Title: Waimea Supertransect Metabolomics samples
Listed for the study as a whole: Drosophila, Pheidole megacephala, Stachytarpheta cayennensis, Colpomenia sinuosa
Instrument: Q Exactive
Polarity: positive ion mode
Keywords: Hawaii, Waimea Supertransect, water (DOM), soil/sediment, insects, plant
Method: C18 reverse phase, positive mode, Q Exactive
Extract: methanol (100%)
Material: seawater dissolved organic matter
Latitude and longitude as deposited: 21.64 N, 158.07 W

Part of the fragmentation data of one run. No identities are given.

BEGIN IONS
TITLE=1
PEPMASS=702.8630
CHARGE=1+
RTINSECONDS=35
90.9773 38
158.9644 43
226.9518 100
294.9382 4
362.9266 17
430.9132 6
END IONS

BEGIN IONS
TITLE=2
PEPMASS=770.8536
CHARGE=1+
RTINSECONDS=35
90.9773 36
158.9642 43
226.9291 5
226.9518 100
362.9262 19
430.9142 13
END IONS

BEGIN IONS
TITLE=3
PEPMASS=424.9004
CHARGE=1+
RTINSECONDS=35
90.9773 100
220.9348 97
288.9221 51
360.8518 27
END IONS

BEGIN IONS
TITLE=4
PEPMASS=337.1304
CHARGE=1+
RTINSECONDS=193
173.0965 24
227.1075 27
231.1013 23
245.1169 24
273.1115 38
291.1284 26
301.1458 27
319.1233 51
319.1616 33
337.1336 100
END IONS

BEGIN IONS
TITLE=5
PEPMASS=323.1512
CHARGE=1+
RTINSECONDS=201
145.1012 30
157.1010 37
217.1219 29
259.0956 28
259.1325 37
287.1292 34
291.1345 28
305.1037 30
305.1443 45
323.1555 100
END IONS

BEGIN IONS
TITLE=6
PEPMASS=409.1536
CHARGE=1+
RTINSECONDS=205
211.1121 45
229.1223 51
285.1130 53
299.1291 55
327.1227 64
327.1603 50
345.1340 70
363.1434 48
373.1255 52
391.1379 100
END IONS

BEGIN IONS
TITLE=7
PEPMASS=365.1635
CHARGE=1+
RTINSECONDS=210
108.0451 37
182.0809 64
185.0963 35
255.1384 35
283.1336 37
301.1442 60
319.1566 34
329.1387 43
347.1519 66
365.1619 100
END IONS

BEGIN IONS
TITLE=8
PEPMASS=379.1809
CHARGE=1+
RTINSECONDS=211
173.0967 31
241.1227 34
297.1489 47
315.1301 38
315.1562 42
333.1352 36
343.1560 49
361.1245 46
361.1718 52
379.1782 100
END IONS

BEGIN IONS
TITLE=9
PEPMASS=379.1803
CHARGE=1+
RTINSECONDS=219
241.1231 44
255.1392 37
269.1528 37
297.1492 52
315.1236 58
315.1602 62
343.1548 57
361.1254 53
361.1659 63
379.1770 100
END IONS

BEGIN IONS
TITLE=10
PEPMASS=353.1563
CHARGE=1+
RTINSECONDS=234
173.0961 57
215.1074 54
229.1223 53
243.1375 48
289.1435 77
307.1552 55
317.1385 74
335.1494 92
336.1515 52
353.1594 100
END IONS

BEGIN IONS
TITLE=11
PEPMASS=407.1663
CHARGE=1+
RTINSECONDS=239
93.0705 16
95.0498 17
135.0806 17
241.1220 18
283.1331 16
325.1811 17
343.1534 18
361.1649 19
389.1543 29
407.1686 100
END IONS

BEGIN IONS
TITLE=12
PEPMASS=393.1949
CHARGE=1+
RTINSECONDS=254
119.0860 27
121.1018 28
229.1222 29
269.1538 28
297.1487 29
315.1598 28
329.1745 30
357.1697 35
375.1818 38
393.1909 100
END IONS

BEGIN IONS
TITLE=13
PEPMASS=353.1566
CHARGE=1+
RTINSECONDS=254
93.0705 14
119.0860 13
121.1017 16
149.0962 14
187.1119 14
275.1278 16
317.1733 14
335.1481 17
335.1852 14
353.1568 100
END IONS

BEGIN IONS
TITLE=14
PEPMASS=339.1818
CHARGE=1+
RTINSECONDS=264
93.0703 37
107.0862 37
119.0860 29
133.1016 42
145.1018 26
161.0961 26
243.1383 27
257.1542 26
321.1706 32
339.1776 100
END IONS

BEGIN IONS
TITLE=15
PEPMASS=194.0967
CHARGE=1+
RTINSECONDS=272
107.0495 1
112.0762 1
135.0442 12
194.0969 100
END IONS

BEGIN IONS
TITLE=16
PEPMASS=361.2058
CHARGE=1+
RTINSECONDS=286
81.0706 18
105.0705 18
107.0861 23
133.1015 20
145.1018 19
173.0966 19
325.1813 19
329.1754 24
343.1911 27
361.2004 100
END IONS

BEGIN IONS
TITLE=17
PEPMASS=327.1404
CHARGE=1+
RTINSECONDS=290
95.0863 74
97.0655 96
107.0863 90
119.0862 100
121.1016 88
133.1018 80
147.0811 80
175.0757 80
175.1122 74
217.1228 86
END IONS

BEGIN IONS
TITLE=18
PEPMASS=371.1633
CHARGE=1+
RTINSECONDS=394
113.1499 3
371.1634 100
END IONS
